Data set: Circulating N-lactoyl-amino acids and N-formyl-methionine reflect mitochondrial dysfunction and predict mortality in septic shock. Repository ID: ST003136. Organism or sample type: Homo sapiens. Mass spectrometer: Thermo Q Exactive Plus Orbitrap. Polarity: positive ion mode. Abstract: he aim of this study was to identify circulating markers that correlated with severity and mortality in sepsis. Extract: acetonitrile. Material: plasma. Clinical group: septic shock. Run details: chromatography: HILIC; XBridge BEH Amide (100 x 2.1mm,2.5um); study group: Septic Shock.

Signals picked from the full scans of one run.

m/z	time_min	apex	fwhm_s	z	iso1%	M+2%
124.087	1.40	1.4e8	5	-	-	-
81.045	1.40	3.1e7	8	-	-	-
99.055	1.40	4.9e6	5	-	-	-
83.060	1.40	2.3e6	5	-	-	-
100.112	1.43	2.3e6	5	-	-	-
88.076	1.43	2.1e6	5	-	-	-
163.133	1.45	4.8e7	5	1	9	-
107.070	1.45	6.7e6	5	-	-	-
180.159	1.45	5.5e6	5	-	-	-
144.982	1.45	4.8e6	6	-	-	-
277.085	1.45	3.5e6	3	-	-	-
235.181	1.45	3.2e6	5	1	15	-
248.022	1.45	2.9e6	5	-	-	-
198.058	1.45	2.5e6	3	-	-	-
146.980	1.45	2.3e6	3	-	-	-
208.191	1.45	2.3e6	3	-	-	-
134.060	1.45	2.3e6	3	-	-	-
232.028	1.46	9.6e7	5	1	8	4
429.240	1.46	3.0e7	5	1	26	-
249.054	1.46	1.9e7	5	1	9	5
152.071	1.46	1.3e7	9	1	8	-
443.219	1.46	3.0e6	5	1	27	-
195.149	1.48	6.6e7	6	1	11	-
834.600	1.48	1.2e7	6	1	54	-
792.589	1.48	5.7e6	6	1	51	-
832.585	1.48	3.6e6	6	1	47	-
262.038	1.48	3.4e6	6	1	9	-
363.216	1.48	2.7e6	6	1	27	-
818.605	1.48	2.6e6	5	1	55	-
820.620	1.48	2.3e6	6	1	54	-
198.128	1.48	2.1e6	5	1	14	-
782.570	1.50	2.1e8	7	1	48	21
806.569	1.50	6.4e7	5	1	50	-
810.600	1.50	5.3e7	7	1	50	16
808.584	1.50	4.0e7	6	1	47	-
794.605	1.50	1.4e7	7	1	48	23
86.950	1.50	1.2e7	6	-	-	-
780.554	1.50	1.1e7	7	1	52	-
766.574	1.50	1.0e7	7	1	47	-
768.589	1.50	9.1e6	7	1	43	20
87.062	1.50	5.8e6	6	1	4	-
90.065	1.50	2.5e6	7	-	-	-
86.949	1.50	2.3e6	7	-	-	-
796.583	1.50	2.2e6	7	1	56	18
84.283	1.52	8.1e6	3	-	-	-
172.072	1.54	3.5e8	7	1	6	1
173.069	1.54	4.1e6	6	1	5	-
742.574	1.54	2.9e6	8	1	44	-
758.570	1.56	2.5e8	7	1	47	-
786.600	1.56	3.4e7	8	1	50	17
84.284	1.56	1.4e7	5	-	-	-
128.045	1.56	1.3e7	7	1	5	-
732.553	1.56	9.3e6	7	1	48	-
445.234	1.56	8.2e6	8	1	24	4
756.554	1.56	8.1e6	7	1	44	-
84.395	1.56	6.6e6	6	-	-	-
772.584	1.56	2.2e6	8	1	46	-
744.589	1.56	2.1e6	8	1	44	-
760.584	1.58	9.6e7	7	1	40	11
84.508	1.58	4.1e6	7	-	-	-
188.067	1.62	3.1e7	5	-	-	-
701.559	1.62	3.0e7	5	1	43	-
703.574	1.62	2.7e7	5	1	44	10
199.108	1.62	2.6e7	8	1	11	-
403.361	1.62	1.8e7	3	1	24	3
114.091	1.62	1.2e7	8	1	6	-
729.590	1.62	9.7e6	3	1	47	25
426.358	1.62	7.9e6	3	1	27	-
209.128	1.62	6.6e6	6	-	-	-
811.667	1.62	5.4e6	5	1	56	-
675.543	1.62	4.9e6	3	1	50	9
400.342	1.62	4.4e6	3	1	26	-
424.342	1.62	3.3e6	3	1	33	-
184.073	1.62	2.5e6	12	-	-	-
809.651	1.62	2.3e6	5	1	42	-
463.245	1.62	2.2e6	7	-	-	-
398.326	1.62	1.9e6	3	1	23	-
727.574	1.62	1.9e6	3	-	-	-
381.367	1.64	2.1e7	5	1	20	3
347.087	1.64	1.0e7	7	1	15	-
370.295	1.66	2.8e6	6	1	21	-
124.043	1.66	2.6e6	11	1	5	5
449.117	1.68	5.7e6	5	1	20	15
568.340	1.68	2.4e6	7	1	33	-
605.272	1.70	2.9e7	6	1	34	7
522.356	1.70	2.8e7	5	1	29	-
544.340	1.70	2.0e7	5	1	31	-
524.371	1.70	1.5e7	6	1	28	5
368.279	1.70	2.8e6	5	1	23	-
496.340	1.72	8.3e7	6	1	27	4
520.340	1.72	3.0e7	5	1	29	-
535.197	1.72	1.7e7	5	1	26	3
518.170	1.72	7.5e6	6	1	24	4
563.228	1.72	5.3e6	8	1	27	5
576.223	1.72	4.3e6	7	1	27	4
344.279	1.72	2.9e6	5	1	19	-
342.264	1.74	2.5e6	6	1	21	-
243.055	1.78	2.7e6	39	1	8	5
211.144	1.82	5.3e6	14	1	13	-
331.092	1.84	2.2e7	12	1	17	-
403.361	1.84	3.9e6	7	1	24	3
100.076	1.86	2.3e8	10	1	0	-
101.079	1.86	1.3e7	10	1	2	-
199.144	1.86	3.3e6	7	1	11	-
187.144	1.86	3.1e6	11	1	10	-
449.117	1.86	3.0e6	10	-	-	-
175.087	1.86	2.9e6	6	-	-	-
381.367	1.88	5.5e6	10	1	23	-
245.070	1.90	2.1e7	12	1	8	4
190.090	1.92	7.4e6	12	1	8	4
207.059	1.92	2.0e6	16	1	10	4
118.086	1.94	3.2e6	13	1	6	-
175.087	1.98	6.2e6	11	1	11	-
344.228	1.98	5.7e6	14	1	15	2
300.202	1.98	3.8e6	13	1	14	2
239.149	1.98	2.9e6	13	1	13	-
195.123	1.98	2.4e6	11	1	8	-
388.254	2.02	5.0e6	16	1	16	3
432.280	2.02	4.1e6	17	1	19	3
185.129	2.04	5.8e7	13	1	10	-
143.082	2.04	5.5e7	12	1	6	-
301.060	2.04	8.2e6	19	1	9	1
188.139	2.04	4.9e6	12	1	8	-
126.091	2.04	4.1e6	13	1	8	-
201.135	2.04	2.6e6	12	1	10	-
165.063	2.04	2.5e6	12	1	6	-
173.129	2.12	3.4e6	16	1	9	-
159.113	2.14	2.7e6	12	1	8	-
86.060	2.16	2.1e6	12	-	-	-
496.340	2.22	2.4e7	20	1	27	5
520.340	2.22	7.6e6	19	1	29	-
522.356	2.22	5.9e6	23	1	28	-
544.339	2.22	4.1e6	25	1	31	-
524.371	2.22	3.5e6	25	1	30	5
153.066	2.28	1.7e8	16	1	8	-
316.248	2.30	4.3e6	25	1	18	2
130.086	2.30	3.5e6	13	1	6	-
202.053	2.30	2.1e6	12	1	8	4
136.039	2.32	1.2e7	12	1	7	-
177.066	2.34	2.1e6	12	1	10	-
183.113	2.36	1.3e7	13	1	10	-
154.050	2.36	4.7e6	12	1	8	-
175.048	2.38	1.3e7	11	1	8	-
160.097	2.38	4.1e6	11	1	7	-
518.322	2.38	2.2e6	15	1	23	-
314.233	2.40	4.3e6	25	1	17	-
86.060	2.42	2.7e6	4	-	-	-
145.097	2.46	4.3e6	12	1	7	-
167.079	2.52	1.5e7	7	1	7	-
86.060	2.56	5.5e6	12	1	5	-
121.072	2.62	2.8e7	10	1	0	-
172.040	2.64	8.9e6	10	1	6	4
490.139	2.64	4.2e6	29	1	23	3
150.058	2.64	3.2e6	11	-	-	-
116.071	2.66	1.1e7	13	1	5	-
167.093	2.70	2.2e6	11	1	8	-
128.082	2.78	3.6e7	10	1	0	-
291.236	2.78	1.6e7	20	1	16	2
310.201	2.78	5.7e6	22	1	18	2
288.217	2.78	4.8e6	20	1	15	1
129.085	2.78	2.0e6	10	1	2	-
105.066	2.80	4.9e6	4	-	-	-
137.032	2.86	3.5e6	8	1	4	-
105.066	2.90	1.3e7	10	1	3	-
198.062	2.90	4.9e6	12	1	6	-
115.050	2.92	5.7e6	8	1	5	-
512.121	2.92	4.3e6	11	1	24	3
507.166	2.92	3.9e6	29	1	24	2
291.070	2.94	2.9e6	12	-	-	-
269.088	2.96	3.1e6	11	1	11	1
154.061	3.00	1.0e7	9	1	7	-
248.059	3.00	9.5e6	12	1	9	4
286.103	3.00	7.4e6	9	1	13	1
270.041	3.00	5.4e6	13	1	9	4
153.041	3.00	3.9e6	10	1	5	-
112.051	3.00	3.3e6	9	1	4	-
151.062	3.02	1.0e7	11	1	7	-
283.104	3.02	4.5e6	11	1	11	1
308.085	3.08	3.7e6	10	1	12	-
305.086	3.08	2.3e6	10	1	11	-
257.150	3.08	2.2e6	10	1	12	-
279.132	3.10	2.2e6	6	1	12	-
159.028	3.12	1.8e7	5	1	6	-
175.002	3.12	3.4e6	5	-	-	-
295.066	3.12	3.0e6	5	1	11	-
137.046	3.14	2.7e7	7	1	5	5
375.261	3.14	6.5e6	8	2	41	-
247.144	3.16	5.8e6	9	1	16	1
749.515	3.16	2.1e6	9	1	52	16
286.201	3.18	3.3e7	11	1	15	1
250.105	3.18	5.7e6	5	-	-	-
257.113	3.18	2.0e6	9	1	12	-
136.048	3.20	1.7e7	13	1	4	1
370.172	3.20	1.9e6	12	1	17	-
114.062	3.24	1.7e7	6	-	-	-
114.081	3.24	2.7e6	14	-	-	-
114.066	3.27	2.6e9	12	1	0	-
227.125	3.27	5.2e8	10	1	9	-
115.069	3.27	1.2e8	12	1	2	-
249.107	3.27	1.2e7	10	1	9	-
